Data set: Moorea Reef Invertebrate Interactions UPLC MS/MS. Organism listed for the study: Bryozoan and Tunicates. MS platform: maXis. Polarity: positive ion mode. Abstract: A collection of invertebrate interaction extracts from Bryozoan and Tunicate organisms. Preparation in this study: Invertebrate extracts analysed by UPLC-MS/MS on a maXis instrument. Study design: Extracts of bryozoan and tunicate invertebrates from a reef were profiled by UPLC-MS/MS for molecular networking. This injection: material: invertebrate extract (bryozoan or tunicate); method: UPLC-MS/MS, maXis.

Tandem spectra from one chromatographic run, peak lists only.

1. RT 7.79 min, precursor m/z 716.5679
63.991   72
135.115   77
163.029   67
176.803   68
184.071   999
196.076   76
307.294   123
309.024   65
325.273   372
326.276   144
337.310   70
339.287   230
339.335   67
340.294   83
341.175   92
375.202   67
385.169   62
392.287   92
402.775   70
415.777   65
535.501   62
541.525   93
556.511   70
558.518   85
574.513   155
575.527   126
659.278   148
660.291   80

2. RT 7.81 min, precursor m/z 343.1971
97.965   542
108.089   745
111.013   677
128.982   711
141.052   745
150.071   677
155.078   610
159.029   762
159.046   694
162.927   779
181.103   881
193.050   491
194.162   610
195.069   881
197.133   694
208.201   745
231.230   694
237.082   474
254.114   593
254.911   677
255.089   728
267.130   694
275.973   846
279.151   999
287.096   677
297.168   593
299.156   559
317.199   812

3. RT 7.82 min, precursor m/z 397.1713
118.926   371
131.114   385
133.101   335
147.118   999
147.142   314
154.939   364
161.130   321
162.129   350
165.159   357
171.071   400
177.996   392
183.127   364
190.922   342
195.192   378
196.004   321
289.125   314
317.132   357
321.668   421
327.260   328
343.235   407
350.846   328
356.135   321
364.272   335
365.139   342
374.136   421
378.759   392
381.667   407
395.294   357

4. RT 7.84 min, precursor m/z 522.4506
84.019   166
104.110   145
105.967   124
107.086   130
156.075   166
160.081   193
177.998   130
179.104   124
244.169   136
244.224   999
245.229   314
264.271   151
293.020   127
339.975   124
341.174   157
342.823   142
346.168   130
348.193   127
384.704   124
398.797   127
402.727   199
407.941   148
409.119   133
411.185   124
465.343   133
483.455   127
489.315   175
522.446   821

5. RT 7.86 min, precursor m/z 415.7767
95.095   257
110.100   298
149.964   315
155.004   333
184.068   450
185.070   269
218.117   321
225.161   275
257.225   275
275.329   263
283.079   263
335.115   269
339.231   269
341.180   999
349.239   304
358.258   263
359.252   298
364.170   263
369.210   280
372.145   298
376.251   374
381.652   298
383.278   280
385.388   327
398.353   280
403.155   263
413.318   415
414.204   263

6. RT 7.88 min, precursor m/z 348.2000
107.088   86
123.130   79
162.078   68
173.060   65
175.157   80
179.141   187
181.034   77
193.154   92
198.006   77
203.142   132
216.200   68
219.175   999
220.175   195
233.112   79
241.121   74
251.155   65
252.014   76
261.080   65
277.118   76
293.214   131
317.146   166
318.168   74
321.133   71
323.175   70
325.205   77
330.105   71
330.662   68
335.152   147

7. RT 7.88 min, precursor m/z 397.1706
107.086   473
147.120   883
152.987   494
163.118   536
179.973   526
181.810   505
191.106   494
203.101   505
219.174   579
284.859   484
304.134   526
313.332   484
316.180   515
326.200   568
336.372   820
341.752   736
343.197   936
344.197   673
348.207   652
348.707   526
350.194   673
356.145   999
367.247   484
369.403   694
372.149   494
381.671   547
382.165   526
395.176   610

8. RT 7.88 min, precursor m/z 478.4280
96.098   584
182.992   468
184.067   468
193.086   500
200.199   999
203.095   414
219.170   478
221.863   478
229.121   446
241.204   446
286.119   425
297.182   478
311.188   531
326.067   446
335.155   489
341.208   542
345.236   414
347.134   584
347.186   414
369.212   563
370.210   393
387.189   436
407.820   425
430.355   712
431.135   553
435.196   712
464.335   446
465.116   489

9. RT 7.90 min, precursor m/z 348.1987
57.992   110
101.058   87
121.094   93
123.085   89
147.113   77
161.079   93
169.015   93
179.141   257
203.140   155
219.172   999
220.173   140
227.114   93
236.108   89
237.073   83
237.116   77
239.055   77
259.166   94
270.872   98
282.279   94
294.219   145
299.129   102
317.137   278
335.154   518
336.156   115
337.161   81
345.135   83
346.330   77
348.196   94

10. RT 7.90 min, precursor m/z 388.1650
132.958   328
161.130   352
171.121   319
178.994   319
184.068   336
193.190   418
196.070   328
216.899   344
237.980   328
264.272   377
274.096   344
288.911   442
291.164   328
295.192   475
301.179   450
313.152   426
319.233   328
324.151   319
340.249   442
342.307   303
342.653   352
348.187   434
349.249   999
367.261   360
367.776   336
377.285   319
385.418   303
386.293   303

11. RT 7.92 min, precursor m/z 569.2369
104.106   160
120.961   189
140.048   160
155.014   160
176.988   342
184.075   270
211.150   173
232.132   157
237.159   185
240.105   163
274.142   160
293.115   185
304.155   145
341.176   248
342.176   267
385.219   163
402.768   145
403.262   157
445.370   270
464.350   342
478.351   145
481.353   160
505.326   166
525.329   999
525.423   223
526.333   258
529.343   151
569.230   361

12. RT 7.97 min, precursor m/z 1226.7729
104.108   66
250.097   47
299.212   71
370.180   53
443.216   47
470.955   55
511.178   54
551.283   55
556.395   84
557.000   75
558.438   999
559.086   69
559.147   57
559.443   390
559.853   53
560.444   208
561.439   78
561.478   57
583.424   55
585.396   49
590.261   54
594.271   50
679.419   49
681.552   58
689.237   47
691.305   50
692.333   49
1120.771   70

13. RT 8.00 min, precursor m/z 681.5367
131.085   219
144.017   400
162.029   849
184.073   465
225.086   207
260.232   292
270.974   273
288.936   215
319.720   204
321.714   219
357.238   269
362.346   280
375.210   204
393.088   200
416.279   200
525.173   273
527.510   246
542.487   573
544.507   949
545.515   323
546.512   361
560.505   457
561.511   273
581.244   999
583.252   230
637.311   603
638.306   258
681.529   630

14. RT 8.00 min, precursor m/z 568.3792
104.107   999
123.113   406
146.004   396
149.103   475
158.969   425
171.114   544
176.996   475
184.074   574
216.973   425
253.136   613
279.071   564
284.289   445
313.206   485
328.921   415
335.217   406
343.181   920
358.292   445
367.175   425
369.205   415
372.154   544
403.270   742
428.254   534
489.320   495
490.694   504
508.327   445
525.332   702
526.351   673
566.481   673

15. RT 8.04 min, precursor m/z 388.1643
54.024   870
105.072   951
107.082   902
119.082   709
147.119   596
159.981   628
163.158   677
166.958   967
181.116   725
185.135   886
239.231   596
264.266   741
280.068   838
280.175   628
290.143   758
311.174   774
323.046   902
331.215   580
333.718   677
340.745   790
349.245   709
350.860   822
356.133   919
358.246   709
363.179   612
363.243   596
365.142   999
369.246   628

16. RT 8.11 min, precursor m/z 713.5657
121.101   102
140.047   204
153.081   89
164.004   135
180.029   94
184.073   760
257.221   255
259.039   91
274.254   118
325.274   232
337.178   88
339.290   480
361.196   96
362.341   146
367.194   88
378.335   97
402.770   94
408.235   122
540.513   266
541.516   157
557.516   97
558.523   999
559.527   491
560.527   135
574.519   689
575.521   520
576.523   248
577.525   102

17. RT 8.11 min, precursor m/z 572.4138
104.102   230
117.038   240
119.082   235
135.116   255
151.148   230
155.008   360
182.057   230
184.085   280
185.116   330
198.049   255
215.128   225
274.274   405
291.188   235
301.949   240
302.264   260
349.264   240
400.392   999
401.387   340
407.751   320
417.175   285
418.403   664
419.406   390
421.995   235
491.332   310
500.389   290
554.395   290
570.230   385
572.410   719

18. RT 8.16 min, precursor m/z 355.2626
99.092   599
109.098   583
110.971   599
114.090   799
147.116   549
159.116   766
163.113   533
192.931   966
204.947   599
215.139   549
220.931   433
224.904   533
247.102   733
294.049   682
295.197   849
295.244   366
296.191   999
313.205   583
318.334   766
326.138   483
329.921   682
331.213   682
332.211   483
333.245   549
349.216   982

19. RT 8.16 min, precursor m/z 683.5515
109.121   182
140.048   155
143.925   155
144.019   250
162.027   368
165.103   148
165.164   170
179.181   145
184.070   390
185.076   182
210.174   145
257.154   186
321.279   173
322.146   152
341.169   152
362.339   421
424.770   170
527.496   210
528.514   158
538.621   164
543.489   263
544.508   999
545.516   337
551.124   161
558.520   158
560.502   461
561.502   182
681.524   257

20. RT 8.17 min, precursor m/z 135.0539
93.071   357
119.059   223
121.091   999

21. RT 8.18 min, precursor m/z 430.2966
123.120   301
158.968   309
185.129   272
193.987   316
207.994   309
209.022   345
213.974   330
214.169   309
226.948   316
233.090   375
233.224   360
243.150   294
249.120   294
261.120   279
264.206   411
266.289   441
295.188   478
301.210   536
313.205   345
318.165   735
320.338   345
345.198   441
363.179   338
364.252   294
413.296   279
427.483   404
428.340   661
430.295   999

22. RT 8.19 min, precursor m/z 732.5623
86.112   47
99.924   48
107.084   40
125.000   44
140.066   40
181.815   43
184.020   47
184.072   999
186.087   47
270.237   40
339.286   72
349.252   40
349.758   45
359.248   107
377.136   45
469.302   43
477.346   40
546.506   42
580.505   100
581.496   44
590.575   63
597.479   49
598.567   45
678.479   58
679.485   63
700.003   42
730.556   44
732.552   65

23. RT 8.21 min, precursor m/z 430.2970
91.056   409
109.098   272
157.103   280
160.119   340
161.029   303
161.127   371
170.155   280
172.148   363
226.147   356
228.143   310
247.105   310
261.113   333
262.106   288
301.215   356
311.290   280
313.203   424
318.135   431
318.166   999
319.161   295
332.048   348
336.237   318
363.178   303
366.400   272
375.178   363
391.215   272
412.274   379
427.352   333
427.472   363

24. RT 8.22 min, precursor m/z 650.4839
99.106   118
135.044   93
149.131   157
155.013   95
167.148   106
184.077   176
185.072   102
185.153   97
251.130   102
257.175   146
259.190   999
260.192   127
299.194   99
301.209   220
307.297   142
311.125   100
319.673   95
331.207   104
377.238   99
392.292   112
393.276   184
403.262   95
509.457   99
522.532   144
523.526   106
581.273   97
601.115   97
650.484   116

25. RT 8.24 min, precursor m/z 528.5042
56.953   161
123.118   164
132.054   171
161.074   168
179.071   158
219.134   158
225.076   187
229.144   161
233.227   180
244.225   999
245.229   384
263.121   168
270.116   184
272.260   377
283.264   971
284.261   261
290.279   161
311.292   825
311.344   177
312.295   258
335.198   164
349.249   171
367.765   164
423.684   206
466.456   471
513.223   509
514.224   203
515.242   674

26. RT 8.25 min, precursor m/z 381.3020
56.941   374
98.981   479
109.099   430
112.030   999
120.971   406
122.096   422
123.045   390
123.114   398
133.098   422
145.108   439
149.014   650
159.983   406
169.099   390
187.028   422
196.112   447
211.143   430
251.174   536
265.186   414
280.213   374
295.191   674
313.206   585
323.229   690
331.215   544
341.240   560
341.284   585
341.290   471
359.240   569
360.248   617

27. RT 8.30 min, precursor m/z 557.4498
117.111   114
243.014   100
256.270   76
312.242   83
314.121   79
314.692   95
333.275   88
349.290   86
370.298   79
378.229   88
378.289   999
378.792   647
379.291   97
379.791   83
379.801   95
382.273   86
387.780   78
415.769   133
418.793   85
419.279   88
431.317   88
478.321   83
526.299   78
539.409   129
539.637   83
554.430   79
554.505   83
555.911   86

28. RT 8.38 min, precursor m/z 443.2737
107.008   129
109.102   135
112.992   263
114.994   107
131.000   121
168.070   110
187.110   118
187.143   132
198.162   165
230.241   115
241.775   107
249.182   121
262.038   121
263.133   151
278.128   123
307.242   137
307.305   143
323.226   593
324.225   159
326.167   167
331.204   110
341.232   999
342.241   230
359.244   889
377.267   110
378.259   121
385.269   102
427.261   115

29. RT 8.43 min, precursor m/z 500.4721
104.102   70
123.116   111
140.070   83
149.013   71
155.014   77
186.184   68
187.189   73
214.219   74
228.225   79
242.250   79
243.257   73
255.232   181
256.258   95
269.245   111
269.908   71
272.275   82
277.953   70
283.262   999
284.266   269
311.294   487
312.298   181
341.235   108
345.240   70
349.718   83
359.253   71
392.196   80
498.441   76
498.484   85

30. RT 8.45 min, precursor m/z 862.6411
53.060   61
147.019   71
152.886   64
184.073   999
185.075   72
290.127   69
353.249   66
427.299   64
445.241   79
465.335   74
486.236   67
494.711   66
499.376   58
500.821   74
501.403   66
506.456   177
507.449   103
529.411   66
531.397   58
592.370   157
593.368   79
661.375   61
685.915   66
752.323   67
804.506   59
822.769   71
823.602   67
862.631   159

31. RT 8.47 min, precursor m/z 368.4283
69.005   10
118.920   73
131.084   101
136.937   71
137.135   69
139.883   12
147.995   103
153.019   89
158.105   79
171.114   81
234.797   52
244.095   91
246.990   115
249.189   48
288.168   36
309.755   71
325.223   77
345.220   83
353.414   59
353.765   44
368.424   999

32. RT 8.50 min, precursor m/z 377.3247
95.087   284
107.082   321
115.065   321
136.042   522
142.091   440
147.171   541
149.132   486
157.102   513
159.114   733
160.117   403
171.123   623
172.953   376
173.133   293
179.975   312
205.198   385
209.987   330
219.217   422
221.132   440
225.158   431
236.161   339
253.199   293
257.075   412
332.317   348
336.193   394
339.222   477
358.939   513
375.175   367
377.321   999

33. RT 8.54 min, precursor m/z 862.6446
132.951   82
178.139   71
184.073   999
204.944   82
225.071   80
261.173   92
263.128   76
283.206   102
388.250   78
407.153   94
431.221   76
433.194   84
444.296   88
445.185   74
451.198   92
509.448   80
552.399   82
561.350   88
592.359   72
595.399   80
597.317   82
650.158   92
725.437   84
791.509   72
796.529   76
798.525   84
812.536   76
860.543   84

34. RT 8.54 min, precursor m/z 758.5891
50.010   69
124.999   85
129.163   52
129.887   49
132.100   52
146.981   47
147.116   46
184.072   999
185.075   129
257.109   47
273.263   85
307.293   60
308.300   46
316.010   44
365.303   111
367.319   209
367.738   45
392.289   79
448.313   47
466.331   60
508.730   47
517.298   46
572.496   52
613.519   48
697.438   50
730.460   47
740.557   46
755.544   73

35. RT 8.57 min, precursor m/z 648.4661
123.116   285
149.040   318
162.025   311
165.870   422
176.989   298
200.194   344
222.109   331
257.177   999
276.207   389
294.322   305
301.200   318
340.172   305
360.157   285
434.300   311
445.194   350
449.312   285
456.295   298
461.387   279
518.122   370
523.528   279
568.417   402
580.358   279
590.392   292
590.436   305
591.408   370
619.447   292
646.512   383
646.587   305

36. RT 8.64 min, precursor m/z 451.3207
56.901   704
121.974   819
151.145   426
233.088   540
236.238   639
258.277   720
270.915   835
278.142   999
282.036   753
283.260   426
293.167   606
295.238   606
298.978   770
343.193   393
358.690   884
361.196   573
361.222   688
368.189   672
371.217   622
403.094   720
408.242   524
429.493   655
433.302   540
448.465   753
449.228   639
449.266   737
449.293   557
449.485   835

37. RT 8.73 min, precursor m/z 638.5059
147.080   214
164.000   172
207.006   168
251.106   172
266.273   168
270.283   175
284.297   210
307.149   175
311.297   579
336.324   533
336.653   217
337.323   270
338.344   228
340.353   182
373.359   242
390.856   203
409.259   221
415.192   189
470.356   179
482.794   161
531.308   172
533.332   224
551.344   309
594.372   165
620.586   287
636.481   186
636.524   196
638.497   999

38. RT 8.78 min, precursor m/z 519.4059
117.088   126
133.064   123
164.014   145
207.094   220
237.141   153
241.192   118
258.272   118
286.274   185
347.265   123
355.246   115
392.260   115
398.751   147
405.228   123
443.326   118
475.205   123
487.380   455
489.341   115
489.405   145
499.377   230
501.390   999
501.575   139
502.337   137
502.396   552
503.395   145
516.503   262
517.388   370
517.491   121
517.845   123

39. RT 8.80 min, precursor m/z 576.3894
165.124   193
195.095   238
227.219   151
254.286   151
258.157   254
284.268   231
301.125   155
312.302   185
333.286   174
335.188   197
371.141   170
401.168   185
429.844   140
433.825   166
441.134   155
467.229   140
482.822   155
510.352   148
511.229   174
513.475   166
518.739   159
521.874   227
551.354   204
556.426   148
573.475   151
574.320   182
574.540   148
576.385   999

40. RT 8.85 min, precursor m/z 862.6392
104.106   35
122.165   34
125.006   35
145.053   42
154.811   43
155.839   32
165.940   32
168.078   31
184.073   999
185.075   108
245.000   31
251.124   31
465.220   31
471.223   35
473.379   28
477.319   78
512.551   28
527.302   52
558.373   35
581.272   30
595.379   28
595.914   34
658.534   37
757.515   31
796.550   44
797.537   31
860.571   37
862.636   158

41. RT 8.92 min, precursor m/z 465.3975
109.100   439
157.053   348
159.114   583
161.135   363
163.113   348
165.127   795
175.147   325
187.145   318
221.191   492
258.106   371
260.232   401
303.853   318
331.298   462
349.311   643
374.327   325
375.175   333
392.345   424
399.269   318
401.372   999
402.383   409
407.350   454
411.357   333
424.827   394
427.233   553
447.381   749
448.381   462
453.254   356
463.335   348

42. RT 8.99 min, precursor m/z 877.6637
132.988   52
184.071   105
196.076   48
198.081   43
226.956   38
309.072   51
413.281   48
414.267   40
416.286   41
419.384   52
451.211   45
468.945   40
487.375   999
487.470   66
488.376   366
489.374   59
491.225   48
507.479   44
509.345   41
536.809   55
614.561   41
615.567   49
741.523   45
746.515   48
807.587   45
830.447   45
874.640   52
875.662   67

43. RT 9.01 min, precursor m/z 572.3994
119.052   228
120.969   262
193.135   219
202.121   205
203.106   219
205.141   219
220.135   224
221.115   205
235.135   243
244.181   243
248.129   999
266.135   571
267.143   233
284.282   214
288.270   228
317.170   361
370.945   281
391.290   205
400.247   271
401.239   224
409.287   233
460.267   861
461.259   352
461.301   214
512.372   466
527.360   233
570.545   628
570.672   252

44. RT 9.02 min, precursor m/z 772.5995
97.105   133
164.006   186
184.073   999
185.077   221
222.112   109
226.948   167
256.265   105
277.186   199
293.285   109
329.170   107
351.221   148
362.933   171
369.300   114
383.236   229
384.249   107
411.289   105
413.271   189
414.269   116
430.908   120
498.082   116
555.381   109
612.538   114
634.502   107
731.502   266
756.556   107
769.513   111
770.593   109
772.593   739

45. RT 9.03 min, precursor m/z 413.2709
62.061   86
95.085   106
121.101   92
124.153   98
140.137   136
157.098   139
161.802   154
162.938   136
171.003   151
182.992   92
187.167   154
189.015   999
190.028   142
207.027   130
212.148   100
225.164   121
239.173   118
260.123   124
301.142   872
302.145   476
304.152   95
323.239   100
339.329   106
345.195   95
359.241   92
377.310   142
411.366   109
413.265   349

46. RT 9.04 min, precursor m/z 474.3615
109.063   412
125.062   303
153.051   385
171.068   303
189.009   339
205.115   394
233.085   477
248.088   312
250.111   513
254.022   376
271.983   412
279.147   321
279.201   303
301.134   522
336.117   367
360.319   403
361.196   357
362.232   999
363.239   348
365.204   477
389.231   403
413.260   486
413.321   412
418.298   431
421.248   367
433.298   458
455.336   394
472.343   321

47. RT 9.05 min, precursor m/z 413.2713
104.108   60
123.121   90
133.096   64
153.125   77
154.139   59
159.112   75
171.007   286
172.010   85
182.109   82
184.073   70
185.138   74
189.016   999
190.014   74
195.100   64
197.083   59
197.136   72
213.176   87
229.217   82
239.235   64
255.137   70
301.142   888
302.143   183
309.259   67
337.227   62
345.162   80
371.233   80
375.311   72
413.267   430

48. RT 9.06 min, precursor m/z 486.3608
111.116   61
133.117   82
165.055   79
179.086   70
223.095   73
228.230   73
258.282   87
262.103   158
277.178   58
278.889   78
280.889   78
283.257   60
288.190   60
312.295   63
335.177   68
349.131   79
372.330   68
374.182   61
374.229   582
374.302   63
375.236   147
386.232   63
391.291   70
413.334   63
417.361   68
429.036   63
483.371   115
486.356   999

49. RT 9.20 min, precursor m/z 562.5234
169.085   77
173.948   75
176.798   61
180.801   61
201.974   68
217.040   65
226.953   245
234.231   61
256.263   999
257.264   174
257.296   65
259.078   64
284.294   582
284.913   81
285.304   211
358.159   69
371.317   62
404.685   71
416.335   69
502.697   72
559.441   145
559.491   84
559.530   94
560.328   61
560.371   89
560.533   145
560.568   160
562.515   684

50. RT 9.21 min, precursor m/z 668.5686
124.045   118
140.049   142
144.132   115
168.073   142
171.067   148
178.793   118
202.797   121
223.100   134
228.236   126
252.231   124
311.297   140
320.292   118
339.362   145
349.331   124
422.866   115
455.828   137
457.312   124
499.486   118
510.463   183
528.478   311
529.474   121
530.490   129
534.495   250
627.338   126
633.491   142
665.452   121
666.571   118
668.560   999

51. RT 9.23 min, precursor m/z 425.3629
121.112   165
134.031   234
154.996   144
182.127   234
183.205   191
212.974   154
241.185   138
243.172   202
261.169   197
262.728   53
262.950   80
278.845   27
282.714   165
344.906   170
359.236   106
363.187   112
423.320   181
425.359   999
